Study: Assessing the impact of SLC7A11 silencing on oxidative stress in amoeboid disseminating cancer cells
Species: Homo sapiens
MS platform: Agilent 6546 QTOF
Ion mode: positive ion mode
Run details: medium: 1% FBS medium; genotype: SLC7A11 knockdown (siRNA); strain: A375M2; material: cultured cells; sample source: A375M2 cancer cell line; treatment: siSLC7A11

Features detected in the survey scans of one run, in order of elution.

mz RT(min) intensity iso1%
1150.862 10.53 6.0e3 -
1006.756 10.53 5.0e3 -
1150.716 10.54 8.0e3 -
1074.137 10.54 7.5e3 -
1006.943 10.54 7.1e3 -
856.866 10.54 4.9e3 -
1073.803 10.56 9.7e3 -
1017.870 10.56 5.8e3 -
745.414 10.59 2.2e4 39
1006.759 10.59 5.4e3 -
953.646 10.59 4.8e3 -
396.891 10.63 6.9e3 -
1150.647 10.63 5.1e3 -
174.877 10.63 4.8e3 -
196.915 10.64 1.3e4 -
626.767 10.64 6.2e3 -
261.129 10.64 5.0e3 -
269.111 10.66 8.6e3 -
854.369 10.68 5.6e3 -
406.214 10.69 1.7e4 50
789.439 10.69 1.3e4 47
337.140 10.69 1.0e4 -
701.487 10.69 6.6e3 -
184.041 10.71 5.6e3 -
608.009 10.73 6.3e3 -
197.988 10.73 4.9e3 -
295.112 10.74 5.0e3 -
291.093 10.76 2.1e4 -
355.061 10.78 2.4e4 26
374.118 10.78 1.6e4 -
251.101 10.78 1.4e4 -
428.227 10.78 1.3e4 47
301.111 10.78 1.2e4 -
127.086 10.78 1.1e4 -
113.070 10.78 1.0e4 -
471.057 10.78 9.5e3 -
410.068 10.78 8.6e3 -
334.114 10.78 7.7e3 -
144.064 10.78 6.6e3 -
229.152 10.78 5.9e3 -
